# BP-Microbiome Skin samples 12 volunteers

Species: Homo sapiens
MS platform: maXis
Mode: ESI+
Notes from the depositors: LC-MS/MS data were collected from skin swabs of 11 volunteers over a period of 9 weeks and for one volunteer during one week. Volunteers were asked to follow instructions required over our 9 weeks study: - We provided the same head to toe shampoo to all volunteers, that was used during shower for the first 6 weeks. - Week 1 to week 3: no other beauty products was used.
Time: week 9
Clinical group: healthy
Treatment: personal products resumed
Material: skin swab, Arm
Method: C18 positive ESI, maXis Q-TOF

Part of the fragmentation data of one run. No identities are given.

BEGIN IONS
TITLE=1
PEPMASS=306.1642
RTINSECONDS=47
86.0941 50
92.0002 50
102.0548 56
130.0553 60
132.0961 67
173.1285 94
175.0708 72
176.0837 43
212.1416 48
218.0630 55
219.1358 46
229.1290 52
248.9990 100
265.9895 41
266.1159 62
270.1033 48
274.1829 52
288.1554 46
END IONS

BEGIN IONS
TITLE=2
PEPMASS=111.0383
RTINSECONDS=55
79.0165 100
87.0045 92
96.0050 34
99.0138 79
111.0416 25
END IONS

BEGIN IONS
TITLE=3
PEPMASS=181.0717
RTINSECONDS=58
97.9687 78
106.9409 28
108.9567 41
113.9598 26
129.9803 38
130.9658 32
135.0697 30
135.9491 37
139.9723 32
145.0939 37
146.1034 47
157.9722 37
159.9696 100
163.0013 40
163.9385 47
177.9799 34
179.0290 28
181.0737 95
END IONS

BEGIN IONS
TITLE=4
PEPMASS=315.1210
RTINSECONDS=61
106.0513 40
149.0590 100
169.0509 26
210.0441 24
211.1605 26
219.0233 34
245.0894 12
251.0508 26
255.0606 29
261.1734 29
268.0090 21
281.1848 16
292.9490 51
294.8302 41
295.7047 6
300.1895 39
301.9900 28
313.1529 44
END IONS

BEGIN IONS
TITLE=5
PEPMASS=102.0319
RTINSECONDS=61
79.0155 100
88.0226 20
96.9950 29
97.0274 43
END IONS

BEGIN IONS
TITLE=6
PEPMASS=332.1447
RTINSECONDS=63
127.0372 29
149.0564 100
150.0560 39
183.1028 38
196.0641 31
268.1201 46
292.8746 34
299.1884 30
302.0492 32
304.0771 25
309.9147 24
END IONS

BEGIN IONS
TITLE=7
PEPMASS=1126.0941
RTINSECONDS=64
187.0838 20
187.8241 39
188.0689 57
189.0730 58
205.0951 100
206.0988 29
228.1322 27
383.9441 23
500.9470 24
503.4507 22
538.7138 31
626.8167 26
692.8681 41
732.0986 23
789.9924 26
921.9934 36
950.5984 21
1082.9926 24
END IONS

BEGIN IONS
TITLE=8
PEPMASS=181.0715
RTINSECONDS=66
86.0917 23
97.9687 21
97.9980 23
100.9582 19
111.9715 37
112.9539 17
113.9660 22
114.9401 29
139.9640 28
141.9570 51
157.9695 27
159.9694 58
162.9935 24
163.0645 19
163.1458 13
163.9440 24
164.0662 23
181.0735 100
END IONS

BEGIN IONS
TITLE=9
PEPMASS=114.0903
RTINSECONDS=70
113.0609 34
114.0918 100
114.1614 4
END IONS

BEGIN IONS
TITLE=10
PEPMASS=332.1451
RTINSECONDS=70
123.0801 15
144.0775 24
149.0601 100
150.0620 27
188.0694 22
224.0594 24
231.1158 21
231.1702 22
262.1125 33
288.8874 24
290.8843 23
329.9125 21
END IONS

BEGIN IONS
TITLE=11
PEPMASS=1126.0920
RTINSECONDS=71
188.0711 72
189.0712 19
205.0981 100
206.0970 24
229.1134 18
249.0643 21
658.9874 16
707.5494 22
758.8889 22
764.5894 21
789.9945 21
829.5160 19
852.9938 16
872.4665 18
917.1933 14
922.0119 42
922.9987 19
943.9693 16
END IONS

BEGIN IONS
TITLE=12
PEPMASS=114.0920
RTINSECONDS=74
78.9529 28
114.0931 100
END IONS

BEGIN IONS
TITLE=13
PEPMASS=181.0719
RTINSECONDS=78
87.9350 25
97.0441 19
97.9707 35
113.9635 34
124.0503 22
125.0665 11
126.0801 17
131.9779 13
139.9604 4
139.9815 21
141.9587 17
142.0186 4
156.1362 18
157.9722 17
159.9660 44
181.0740 100
END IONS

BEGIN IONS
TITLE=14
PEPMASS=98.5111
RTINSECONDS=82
79.0201 65
88.0220 100
96.4887 11
98.5128 44
END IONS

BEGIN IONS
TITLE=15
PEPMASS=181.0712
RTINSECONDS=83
95.9797 38
97.9666 34
113.9644 33
114.9551 22
116.8427 29
131.9755 17
139.9673 32
140.9805 26
141.9566 46
156.1411 35
157.9722 32
159.9698 100
162.9910 27
177.9865 27
181.0730 37
END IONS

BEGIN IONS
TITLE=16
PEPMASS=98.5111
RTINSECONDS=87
98.9806 100
END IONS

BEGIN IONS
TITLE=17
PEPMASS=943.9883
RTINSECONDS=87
205.0981 17
250.1478 17
263.9050 17
473.7886 22
522.9677 28
626.1450 20
633.9240 17
666.7721 22
667.0596 17
744.6630 15
797.9485 17
812.0092 17
819.6519 16
832.9089 17
886.6572 15
905.0065 17
942.2811 24
943.9931 100
END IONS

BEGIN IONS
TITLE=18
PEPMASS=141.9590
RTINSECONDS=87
85.0655 72
107.0847 96
125.0928 100
END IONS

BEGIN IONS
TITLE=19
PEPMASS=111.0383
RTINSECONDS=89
79.0165 32
87.0029 100
88.0239 30
96.0030 35
97.0284 81
98.9885 19
99.0123 93
99.1270 12
99.8706 5
100.0276 30
108.0290 41
END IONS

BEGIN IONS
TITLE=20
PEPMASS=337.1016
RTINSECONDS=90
151.0903 75
159.0132 100
207.0587 63
217.0392 92
253.0931 69
268.9572 69
308.8937 59
313.1673 80
314.9958 42
335.1507 75
END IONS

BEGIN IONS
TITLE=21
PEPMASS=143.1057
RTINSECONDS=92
85.0601 25
89.0795 4
97.0959 40
107.0868 33
114.9679 27
119.0404 35
125.0928 100
139.9791 29
143.1081 99
END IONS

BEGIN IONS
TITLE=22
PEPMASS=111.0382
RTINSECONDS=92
79.0173 79
87.0035 100
88.0207 83
91.0283 89
92.0859 76
96.0090 89
99.0063 71
100.0316 92
100.1251 14
102.0317 68
END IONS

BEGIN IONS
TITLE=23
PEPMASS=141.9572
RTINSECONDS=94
83.0480 78
97.1009 56
107.0807 83
118.9602 70
125.0968 100
139.0634 75
END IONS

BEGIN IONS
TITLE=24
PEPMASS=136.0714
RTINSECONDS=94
89.0608 41
116.9652 41
118.8670 57
136.0746 100
END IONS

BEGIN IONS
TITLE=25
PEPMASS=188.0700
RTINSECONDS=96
134.9656 21
142.0683 10
142.9915 13
144.0771 16
146.0536 28
147.1022 16
152.9530 14
163.9619 11
168.9632 15
169.0898 16
170.0632 17
188.0726 100
END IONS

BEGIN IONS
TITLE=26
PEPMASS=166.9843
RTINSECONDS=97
84.9574 38
116.9694 35
121.0660 53
131.0749 64
131.9275 43
149.0567 53
166.9870 100
END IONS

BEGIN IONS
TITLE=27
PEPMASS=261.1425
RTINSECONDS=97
86.0917 39
115.0744 60
130.0559 58
131.0635 45
132.0996 33
134.9726 37
143.1056 36
144.0847 60
198.9724 47
203.0506 46
227.1318 39
237.0342 36
241.1101 37
242.9036 29
245.0896 37
261.1394 100
END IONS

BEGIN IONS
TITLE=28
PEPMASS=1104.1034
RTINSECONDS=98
85.8650 25
181.1122 39
183.0965 100
184.1007 27
563.9080 37
626.9112 25
670.6739 25
675.0931 25
723.7318 43
738.3890 27
774.8256 25
902.7772 27
943.9744 38
944.0211 29
978.7836 26
1000.6282 26
1007.5384 39
1013.7697 27
END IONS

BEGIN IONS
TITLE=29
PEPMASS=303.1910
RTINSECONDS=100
101.1021 56
114.0510 59
114.0658 60
116.0742 55
128.0924 68
145.0910 49
152.0570 51
183.1054 100
189.0821 39
225.8513 7
229.1134 56
278.0239 65
285.0517 59
285.0838 62
285.2834 73
END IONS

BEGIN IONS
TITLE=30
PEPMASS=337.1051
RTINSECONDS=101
192.0293 44
224.1040 43
225.1259 15
240.9710 5
244.9309 32
263.2433 27
282.8508 5
314.1388 24
331.2280 33
335.1648 28
335.2961 35
337.1080 100
END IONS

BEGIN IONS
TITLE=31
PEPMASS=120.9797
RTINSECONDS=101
79.0182 100
84.0892 5
111.0373 57
END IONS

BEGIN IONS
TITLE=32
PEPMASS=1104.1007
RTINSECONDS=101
165.0838 11
183.0971 100
527.0487 12
540.9075 8
635.8622 12
736.2728 16
790.6592 9
867.3593 15
899.7094 12
944.0100 8
948.7909 13
972.5120 14
972.9211 13
974.2175 9
1015.5487 10
1018.8012 10
1035.1608 13
1045.8759 15
END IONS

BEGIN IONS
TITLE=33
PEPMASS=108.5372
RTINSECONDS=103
87.0016 26
96.0127 45
97.5165 37
98.5109 100
END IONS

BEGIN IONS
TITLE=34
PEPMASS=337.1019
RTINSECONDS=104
95.0878 54
147.0467 12
156.1733 53
177.0659 38
187.1409 68
274.1855 28
278.9527 39
293.1637 36
294.0118 50
295.9443 67
319.1265 36
335.1579 33
337.1006 100
END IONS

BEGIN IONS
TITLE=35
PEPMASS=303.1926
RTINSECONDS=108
116.0693 100
145.0718 68
167.9517 46
168.0342 59
174.0081 64
183.1027 95
186.0384 68
189.0903 91
189.1204 68
224.1099 70
225.1229 70
239.1722 57
243.0275 57
280.8651 57
285.1422 86
292.1400 91
301.0445 82
END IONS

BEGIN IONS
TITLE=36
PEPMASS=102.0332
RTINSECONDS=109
79.0235 48
84.9684 41
88.0212 100
97.0272 88
END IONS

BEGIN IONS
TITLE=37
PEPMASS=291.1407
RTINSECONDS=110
110.0675 52
123.0382 36
132.0622 13
132.0965 28
136.0749 50
159.0758 7
160.0602 26
170.0683 35
205.0981 46
225.0275 11
231.1731 34
247.1073 41
251.9337 33
273.1508 32
274.0999 28
281.0983 31
291.1385 100
END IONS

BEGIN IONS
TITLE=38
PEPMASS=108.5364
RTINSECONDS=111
87.0016 75
90.9448 78
90.9846 100
98.0040 19
END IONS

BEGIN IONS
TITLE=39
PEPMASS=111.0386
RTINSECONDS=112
87.0045 83
96.0127 97
97.0048 76
99.0121 100
100.0355 87
END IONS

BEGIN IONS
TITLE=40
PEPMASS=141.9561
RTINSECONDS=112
75.0199 10
88.0225 94
92.8639 29
106.9654 100
107.0867 90
111.0352 77
114.9593 94
END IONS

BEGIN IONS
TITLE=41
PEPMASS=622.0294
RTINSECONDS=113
229.1103 38
287.9386 43
292.9254 26
304.9442 33
323.1591 33
334.0269 31
338.0938 37
410.7916 38
413.9716 29
497.1809 25
527.0624 33
539.8816 30
547.6275 32
557.9943 38
558.9855 30
559.1735 23
580.1680 24
622.0386 100
END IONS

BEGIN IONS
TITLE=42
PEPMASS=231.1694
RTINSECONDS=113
83.0207 16
132.0964 14
196.0833 14
197.1118 13
213.0772 17
231.1704 100
END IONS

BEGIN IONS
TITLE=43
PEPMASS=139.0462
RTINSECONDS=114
80.9454 38
102.9688 84
112.0450 56
116.9657 100
118.0381 59
120.9763 55
139.0482 70
END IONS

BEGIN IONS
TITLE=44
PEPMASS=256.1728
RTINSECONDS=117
132.9776 21
133.0832 56
136.0718 20
155.1044 23
163.0722 21
177.1162 27
191.0692 24
205.0014 13
211.0221 33
217.9950 23
221.1971 17
225.0544 18
237.2302 30
239.1480 100
240.1459 44
END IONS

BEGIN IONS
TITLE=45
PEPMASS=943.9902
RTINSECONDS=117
216.0562 6
323.1234 11
334.8340 12
644.1099 10
653.9754 10
659.7530 11
672.1625 13
754.9018 8
755.0657 11
769.7375 6
791.9847 6
846.7117 6
856.2191 12
868.9586 7
891.2802 7
897.8145 9
916.0616 10
943.9932 100
END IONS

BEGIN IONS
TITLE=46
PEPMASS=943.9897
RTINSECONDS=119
126.0508 35
140.0659 40
190.0234 19
241.1313 29
396.9570 19
437.9593 44
447.2226 17
466.8858 24
523.2035 27
659.0428 21
719.0964 36
756.0594 28
764.0554 20
808.9409 25
837.2394 24
858.8087 30
896.6821 27
943.9935 100
END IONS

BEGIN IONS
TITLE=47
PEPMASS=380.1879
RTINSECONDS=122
112.1251 79
128.0811 73
129.1001 75
140.0402 64
156.0739 78
173.1177 67
181.0427 62
199.1014 90
204.0773 96
219.1463 62
232.0687 66
233.0813 77
331.1376 70
333.1956 100
345.0894 64
361.1136 75
363.1829 97
364.2255 67
END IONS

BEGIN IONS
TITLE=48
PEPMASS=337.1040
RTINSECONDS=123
130.9678 30
141.0912 32
173.0861 32
250.8587 21
251.1453 14
256.9595 20
274.8638 21
285.9684 24
288.2185 34
296.3032 43
297.1662 29
317.0769 15
320.1285 34
320.1961 22
335.1684 70
337.1080 100
END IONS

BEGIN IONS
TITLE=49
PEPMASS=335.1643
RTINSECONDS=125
84.0472 24
86.1008 16
106.0318 18
110.0757 16
132.1077 14
139.0630 16
151.0924 13
159.0756 13
167.0664 16
200.8721 10
207.1355 15
267.0204 15
289.1098 12
291.9493 13
293.1155 10
300.1547 17
313.1913 17
335.1666 100
END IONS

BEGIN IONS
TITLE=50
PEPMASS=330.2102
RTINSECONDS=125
101.0579 38
109.1038 41
137.0612 42
149.0591 76
156.0761 35
162.0555 52
167.0689 41
181.1279 54
215.1306 46
240.1258 54
250.9088 43
251.1545 41
287.0887 42
296.1284 46
311.1857 38
313.1884 100
314.1841 54
328.3358 38
END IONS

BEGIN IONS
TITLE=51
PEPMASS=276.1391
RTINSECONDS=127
97.0870 64
118.0598 50
118.1224 54
121.0353 33
132.0667 34
134.0480 48
154.0687 34
162.0405 43
184.0858 61
188.0638 38
203.0901 40
204.9898 40
205.0970 100
230.1284 36
243.1111 48
258.0729 35
260.0791 38
276.1389 53
END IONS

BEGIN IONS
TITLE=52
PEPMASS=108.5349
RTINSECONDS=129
86.9991 98
96.0049 88
99.0181 38
106.9592 100
END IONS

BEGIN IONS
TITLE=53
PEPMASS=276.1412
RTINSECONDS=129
88.0374 39
99.0794 36
116.0356 41
116.0703 33
159.0908 41
162.0375 100
179.0846 38
184.0669 37
188.0665 35
202.0899 33
211.1461 38
229.0862 43
231.1398 42
233.1297 39
248.1019 41
257.1093 44
257.2401 34
276.1389 52
END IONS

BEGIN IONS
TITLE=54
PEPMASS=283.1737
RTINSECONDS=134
89.0549 49
110.0696 29
133.0887 29
134.0894 44
154.1354 34
164.9791 30
173.1438 39
176.0410 36
177.1135 45
195.1172 46
239.1200 44
253.0867 34
255.8265 23
259.0384 34
259.1567 32
264.0956 34
278.2692 29
283.1704 100
END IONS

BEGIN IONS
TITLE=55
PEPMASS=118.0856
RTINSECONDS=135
116.9587 4
117.9648 16
118.0850 100
118.1095 15
END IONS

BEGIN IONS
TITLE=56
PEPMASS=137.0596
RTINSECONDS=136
111.8516 27
120.9813 45
137.0614 100
END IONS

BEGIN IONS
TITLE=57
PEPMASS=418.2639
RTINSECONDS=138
87.0461 32
116.0660 23
120.0859 25
146.0864 26
177.1115 25
195.1298 29
233.1329 25
247.1386 23
250.0692 24
273.1299 33
284.1864 22
300.1208 26
303.0864 63
336.0647 22
400.1164 25
401.2386 100
416.2814 23
418.2699 32
END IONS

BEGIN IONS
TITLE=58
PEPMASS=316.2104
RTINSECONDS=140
102.0893 59
115.0357 54
121.0726 69
149.0584 69
171.0861 55
182.0658 58
186.0790 53
187.1065 54
194.0581 90
197.0869 53
209.0744 51
209.1118 61
223.0910 60
255.1219 71
263.0931 59
265.0656 58
281.0979 100
314.2164 79
END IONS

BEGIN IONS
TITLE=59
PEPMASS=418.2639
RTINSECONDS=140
89.0664 27
101.0581 17
151.0939 17
167.0692 17
189.1286 19
225.0976 16
239.1507 19
251.1486 18
270.1190 15
357.2180 15
373.1533 24
373.7065 17
401.2371 100
402.2529 25
403.1800 16
403.2478 16
410.1271 17
414.9318 15
END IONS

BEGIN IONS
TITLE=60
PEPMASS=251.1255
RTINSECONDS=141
101.0581 45
121.0354 36
129.0436 44
139.0304 37
143.0746 37
147.0443 35
173.0836 33
174.0762 46
175.0928 32
209.0658 30
211.1953 38
215.1251 56
216.1322 39
217.1124 56
223.9314 47
235.1678 39
245.0927 33
251.1225 100
END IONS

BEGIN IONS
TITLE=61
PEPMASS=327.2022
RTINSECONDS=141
106.0647 85
116.0703 66
133.0876 88
139.0468 97
140.1201 96
170.9405 93
177.1320 89
194.0753 79
206.0386 67
207.0157 86
207.9492 71
209.0256 71
212.1382 71
252.0883 74
265.2469 70
280.1699 82
289.0021 86
311.2458 100
END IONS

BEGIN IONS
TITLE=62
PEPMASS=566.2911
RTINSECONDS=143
167.0694 40
178.0276 42
183.0921 40
215.0729 40
223.0787 56
269.1270 35
322.1525 45
325.1423 37
345.0712 37
402.0716 49
464.1974 34
484.0734 47
517.1292 37
517.1744 57
517.7216 40
523.1455 34
562.9648 57
566.2960 100
END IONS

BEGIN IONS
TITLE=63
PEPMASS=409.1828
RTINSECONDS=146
101.0641 37
195.1160 18
199.1154 29
199.8623 29
207.1416 26
224.0832 37
239.0923 21
255.9664 22
290.1050 27
303.1210 29
318.1613 28
323.1413 20
323.1949 24
323.9959 20
325.1635 18
332.1259 25
407.1615 23
409.1839 100
END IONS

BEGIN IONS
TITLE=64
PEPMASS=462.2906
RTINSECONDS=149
133.0854 52
145.0887 26
162.0609 14
177.1120 18
189.1096 17
195.0716 18
215.1282 14
221.1115 15
251.2181 16
279.1089 23
337.7981 16
357.2032 16
362.1701 15
363.3422 14
427.2472 18
445.2643 100
446.2744 45
462.2882 44
END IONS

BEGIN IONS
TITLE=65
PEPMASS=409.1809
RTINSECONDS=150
97.0244 78
110.0738 97
120.0794 81
140.0685 65
153.0514 72
181.0401 72
193.0445 93
198.0845 76
243.0462 81
258.0380 81
268.0843 87
278.1599 68
289.1680 93
317.1198 69
335.6641 100
368.1972 76
369.1629 72
407.1869 68
END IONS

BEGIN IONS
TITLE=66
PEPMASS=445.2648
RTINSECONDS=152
89.0587 34
99.0993 42
111.0395 43
132.1034 31
133.0854 52
164.1122 33
165.0992 31
178.1098 30
189.1169 41
217.1330 30
221.7415 32
228.7887 30
233.1451 31
265.1443 51
266.1455 36
372.0177 32
402.3105 38
445.2645 100
END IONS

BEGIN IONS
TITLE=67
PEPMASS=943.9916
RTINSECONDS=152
110.0676 44
204.1058 51
249.1052 40
312.1761 55
385.1957 42
401.0595 49
463.1913 52
483.1900 45
497.1813 43
510.0604 46
556.7087 43
580.2546 40
715.2431 58
821.3149 41
821.8961 49
864.9495 46
941.8971 69
943.9967 100
END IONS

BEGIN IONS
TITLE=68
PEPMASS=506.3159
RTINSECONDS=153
89.0739 42
101.0541 67
133.0862 41
145.0829 55
163.0773 47
175.0560 52
177.1136 43
216.1089 42
221.1557 44
225.1468 39
291.1353 45
319.2189 47
399.1269 42
417.2555 51
455.1488 39
489.2886 85
490.2953 51
506.3152 100
END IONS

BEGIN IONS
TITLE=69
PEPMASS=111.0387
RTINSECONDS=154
87.0016 71
88.0207 70
91.0328 76
93.0671 100
99.0127 69
100.0276 80
100.0952 23
END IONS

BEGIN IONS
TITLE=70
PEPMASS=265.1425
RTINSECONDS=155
85.0637 57
101.0601 48
108.0103 53
118.9687 49
119.0902 64
124.0479 62
125.0529 69
135.0464 68
177.0076 43
182.0604 39
213.1150 81
217.1123 70
229.1434 23
231.1216 21
235.1007 100
249.1428 64
253.9982 25
260.8105 14
END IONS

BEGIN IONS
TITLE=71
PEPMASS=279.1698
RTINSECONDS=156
86.0952 89
112.0367 36
119.0881 35
143.0818 41
143.1365 55
166.0814 30
167.0358 36
173.0810 33
178.0859 52
179.0873 46
180.0356 29
188.0666 33
218.1094 31
225.1527 52
243.1670 37
244.1603 44
257.0680 51
279.1669 100
END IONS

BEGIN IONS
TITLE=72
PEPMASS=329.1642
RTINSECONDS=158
107.0504 46
107.0848 40
116.1154 45
131.0477 31
149.0596 38
149.0957 48
173.0968 30
181.0428 37
197.0591 34
245.1209 35
253.0805 36
253.1659 31
261.0710 36
269.1379 100
275.1271 34
277.1132 37
282.0947 47
321.3643 65
END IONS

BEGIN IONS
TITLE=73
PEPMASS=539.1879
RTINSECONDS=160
113.0680 31
114.0934 32
136.0764 29
153.1005 34
159.9798 33
171.1121 26
175.0428 44
194.0899 29
267.1670 28
282.1358 28
317.1338 32
357.2030 27
375.1465 29
507.5043 27
516.7987 32
537.1921 31
537.2567 28
539.1864 100
END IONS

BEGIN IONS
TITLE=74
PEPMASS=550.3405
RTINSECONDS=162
127.0572 30
133.0860 65
178.1069 28
249.1488 31
253.9063 31
267.1408 33
272.1417 34
291.0604 35
346.0832 29
350.1631 31
351.1347 33
367.1295 33
400.0723 29
401.9553 33
520.5289 34
533.3195 95
533.3765 30
550.3340 100
END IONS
